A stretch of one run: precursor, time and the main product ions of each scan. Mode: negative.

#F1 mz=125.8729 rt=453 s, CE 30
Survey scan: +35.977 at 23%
{"peaks": [[41.998, 1], [125.873, 100]]}

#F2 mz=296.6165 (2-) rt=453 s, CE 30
{"peaks": [[96.960, 3], [296.616, 100], [496.273, 3], [497.276, 1]]}

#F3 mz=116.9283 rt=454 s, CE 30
{"peaks": [[73.029, 1], [99.926, 2], [116.928, 100]]}

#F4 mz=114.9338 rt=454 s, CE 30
{"peaks": [[71.050, 1], [97.931, 2], [114.934, 100]]}

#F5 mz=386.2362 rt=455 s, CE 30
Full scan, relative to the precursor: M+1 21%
{"peaks": [[192.777, 1], [268.851, 1], [269.778, 1], [386.236, 100]]}

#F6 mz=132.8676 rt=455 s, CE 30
{"peaks": [[87.045, 1], [89.917, 1], [100.933, 2], [115.921, 10], [132.868, 100]]}

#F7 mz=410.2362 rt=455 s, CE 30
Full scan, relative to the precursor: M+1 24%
{"peaks": [[75.892, 1], [152.996, 2], [220.841, 1], [224.234, 1], [276.178, 1], [314.684, 1], [335.083, 1], [410.236, 100]]}

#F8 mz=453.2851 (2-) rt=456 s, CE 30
{"peaks": [[217.860, 19], [263.866, 17], [407.279, 100]]}

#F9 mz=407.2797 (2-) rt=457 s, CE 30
{"peaks": [[146.938, 1], [147.090, 1], [173.871, 3], [191.882, 1], [217.862, 1], [261.850, 1], [291.809, 1], [349.172, 1], [407.279, 100]]}

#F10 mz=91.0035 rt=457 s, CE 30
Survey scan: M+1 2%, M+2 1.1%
{"peaks": [[44.998, 100]]}

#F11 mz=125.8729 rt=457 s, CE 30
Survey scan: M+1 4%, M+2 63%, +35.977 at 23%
{"peaks": [[42.969, 1], [125.873, 100]]}

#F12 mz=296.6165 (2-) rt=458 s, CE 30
{"peaks": [[96.960, 4], [205.836, 1], [296.616, 100], [496.273, 4], [497.276, 1]]}

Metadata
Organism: Mus musculus
MS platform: Thermo Orbitrap Exploris 120
Study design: Young mice were gavaged with sodium fluoride at low or high dose or with saline for 8 weeks to test how fluoride affects the intestinal barrier and gut microbiota. Ileal contents were profiled by untargeted metabolomics to link metabolite changes to barrier and cytoskeleton effects.
Extract: 80% methanol-water
Time: 8 weeks
Dose: 0 mg/kg
Material: ileal contents
Strain: C57BL/6J
Treatment: saline control (gavage)
Title: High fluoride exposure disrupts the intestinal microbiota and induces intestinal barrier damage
